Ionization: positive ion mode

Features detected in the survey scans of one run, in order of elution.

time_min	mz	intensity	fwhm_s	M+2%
11.04	306.895	6.1e0	3	-
11.05	115.968	2.4e1	9	-
11.05	113.017	2.1e1	15	-
11.05	183.987	7.1e0	5	-
11.05	242.890	5.1e0	3	-
11.06	114.072	7.1e0	4	-
11.07	112.968	1.1e1	4	-
11.07	176.976	5.1e0	4	-
11.08	696.427	1.2e1	2	-
11.08	101.510	9.1e0	11	-
11.09	158.007	1.6e1	9	-
11.09	368.154	1.4e1	4	-
11.09	145.953	1.2e1	4	-
11.09	337.284	7.1e0	4	-
11.09	109.028	5.1e0	4	-
11.09	100.011	1.0e1	9	-
11.11	112.520	1.6e1	8	-
11.11	102.094	1.6e1	11	-
11.12	201.010	2.0e1	9	-
11.12	144.985	6.2e0	4	-
11.12	303.883	6.1e0	5	-
11.13	102.021	6.1e0	6	-
11.15	282.092	1.1e1	4	-
11.15	560.176	1.9e1	3	-
11.16	159.974	1.1e1	6	-
11.17	186.967	3.4e1	7	-
11.17	561.182	3.3e1	6	-
11.17	143.960	2.3e1	4	-
11.17	142.991	9.1e0	5	-
11.18	182.984	2.4e1	8	-
11.18	528.253	1.4e1	4	-
11.19	413.224	5.4e0	4	-
11.20	113.019	1.3e1	6	-
11.20	532.216	9.1e0	4	-
11.20	559.184	4.7e1	7	-
11.20	982.561	2.4e1	4	-
11.20	145.928	1.0e1	5	-
11.20	242.900	6.1e0	3	-
11.21	337.279	4.5e1	5	-
11.21	185.987	1.2e1	7	-
11.21	145.954	7.8e0	4	-
11.22	494.329	1.3e1	6	-
11.23	115.965	2.3e1	11	-
11.23	338.278	1.3e1	6	-
11.25	165.984	9.1e0	4	-
11.25	137.987	6.0e0	13	-
11.26	158.005	1.0e1	3	-
11.26	186.971	3.6e1	3	-
11.26	412.206	2.8e1	4	-
11.26	548.299	2.2e1	2	-
11.27	240.101	3.2e1	4	-
11.27	130.971	2.2e1	5	-
11.27	620.278	1.8e1	3	-
11.27	117.963	1.0e1	7	-
11.27	140.954	6.2e0	6	-
11.28	184.988	3.0e1	14	-
11.28	287.633	2.4e1	4	-
11.29	619.260	3.5e1	2	-
11.29	112.965	1.2e1	6	-
11.30	102.037	6.1e0	4	-
11.30	114.074	5.1e0	5	-
11.31	154.990	2.3e1	6	-
11.31	144.984	1.4e1	2	-
11.31	130.968	2.0e1	6	-
11.31	113.014	1.5e1	3	-
11.31	258.888	9.1e0	5	-
11.32	102.096	1.7e1	4	-
11.32	333.246	1.4e1	3	-
11.32	112.517	1.4e1	9	-
11.32	101.011	9.9e0	4	-
11.33	561.276	3.2e1	4	-
11.33	601.265	1.9e1	4	-
11.33	110.522	5.4e0	7	-
11.34	261.223	4.2e1	6	-
11.34	632.193	3.9e1	7	-
11.34	115.963	2.1e1	7	-
11.34	130.968	2.0e1	6	-
11.34	631.221	6.1e0	6	-
11.35	537.312	4.5e1	3	-
11.36	637.199	3.4e1	7	-
11.36	112.520	1.9e1	13	-
11.36	145.957	1.1e1	3	-
11.36	153.979	6.1e0	7	-
11.36	109.025	5.1e0	5	-
11.37	140.998	1.5e1	4	-
11.37	535.230	1.5e1	4	-
11.37	101.072	1.1e1	10	-
11.38	159.970	1.2e1	4	-
11.38	130.012	1.1e1	10	-
11.38	638.214	9.8e0	4	-
11.38	495.189	8.1e0	4	-
11.39	582.269	7.9e0	4	-
11.40	184.990	2.5e1	5	-
11.40	111.985	8.4e0	5	-
11.40	454.195	8.1e0	4	-
11.40	130.003	8.1e0	4	-
11.41	109.020	5.1e0	6	-
11.42	482.333	1.6e1	3	-
11.42	117.972	8.1e0	4	-
11.43	113.017	1.5e1	12	-
11.43	101.505	6.1e0	3	-
11.44	159.979	1.0e1	4	-
11.44	102.092	9.1e0	7	-
11.45	140.950	5.3e0	3	-
11.46	139.990	4.0e1	50	-
11.46	258.898	1.1e1	3	-
11.46	110.527	6.1e0	5	-
11.47	460.286	1.4e1	3	-
11.47	410.192	8.6e0	3	-
11.47	245.884	5.1e0	7	-
11.48	140.994	1.7e1	6	-
11.48	274.859	5.1e0	4	-
11.49	143.961	2.7e1	6	-
11.49	201.011	1.6e1	5	-
11.49	165.991	7.9e0	6	-
11.50	488.252	3.6e1	8	-
11.50	471.153	1.1e1	3	-
11.51	102.094	1.3e1	8	-
11.51	142.962	6.1e0	4	-
11.53	111.518	2.8e1	5	-
11.53	287.637	1.8e1	4	-
11.53	288.636	1.5e1	3	-
11.53	111.985	1.2e1	5	-
11.53	505.261	3.3e1	5	-
11.53	542.320	1.3e1	4	-
11.53	258.898	1.0e1	6	-
11.53	153.981	7.1e0	5	-
11.53	114.018	5.1e0	4	-
11.54	507.276	4.6e1	5	-
11.54	452.243	2.2e1	3	-
11.54	140.999	1.3e1	3	-
11.55	109.518	6.1e0	8	-
11.56	561.187	3.3e1	5	-
11.56	471.258	2.0e1	4	-
11.56	114.073	6.1e0	7	-
11.57	101.074	9.1e0	3	-
11.57	102.129	6.1e0	2	-
11.58	186.965	3.1e1	6	-
11.58	243.891	1.0e1	4	-
11.59	568.238	2.1e1	3	-
11.59	101.511	8.5e0	11	-
11.60	261.226	3.5e1	6	-
11.60	113.016	2.2e1	29	-
11.60	156.992	1.2e1	4	-
11.60	158.008	8.1e0	5	-
11.60	242.898	6.1e0	5	-
11.62	130.969	2.5e1	19	-
11.62	569.245	1.6e1	6	-
11.62	158.002	1.1e1	5	-
11.62	165.994	9.1e0	6	-
11.62	112.977	6.1e0	5	-
11.63	114.969	8.3e0	3	-
11.64	184.990	2.8e1	11	-
11.64	100.012	1.3e1	17	-
11.64	579.292	4.3e1	4	-
11.64	113.018	1.5e1	6	-
11.64	596.316	7.1e0	4	-
11.65	147.969	7.1e0	7	-
11.66	140.998	2.1e1	8	-
11.67	115.967	3.2e1	16	-
11.67	102.094	1.3e1	5	-
11.67	223.992	1.1e1	4	-
11.67	185.985	8.1e0	3	-
11.69	579.302	4.0e1	7	-
11.69	114.974	7.1e0	5	-
11.69	130.008	6.1e0	8	-
11.69	284.915	6.1e0	2	-
11.69	114.070	5.1e0	4	-
11.70	598.318	1.4e1	6	-
11.70	125.969	1.1e1	10	-
11.71	158.006	1.3e1	4	-
11.72	110.018	3.1e1	6	-
11.72	201.007	1.8e1	9	-
11.72	112.519	1.7e1	14	-
11.73	101.009	6.1e0	3	-
11.75	241.886	3.0e1	7	-
11.75	619.283	9.1e0	6	-
11.75	114.965	6.1e0	5	-
11.76	100.009	1.1e1	4	-
11.76	117.960	1.1e1	3	-
11.77	112.959	1.2e1	11	-
11.77	140.960	8.6e0	7	-
11.78	101.508	1.1e1	4	-
11.78	101.072	9.1e0	3	-
11.78	137.966	9.1e0	3	-
11.79	184.993	3.3e1	7	-
11.79	650.227	9.1e0	3	-
11.80	139.992	4.4e1	14	-
11.80	454.287	7.1e0	4	-
11.80	102.131	6.6e0	8	-
11.80	112.964	1.2e1	5	-
11.80	111.981	8.9e0	5	-
11.80	130.012	6.1e0	3	-
11.80	102.006	5.1e0	9	-
11.81	154.995	1.9e1	5	-
11.81	110.521	7.1e0	10	-
11.82	478.287	6.1e0	3	-
11.82	149.025	5.1e0	5	-
11.85	101.509	1.0e1	3	-
11.86	143.961	3.7e1	3	-
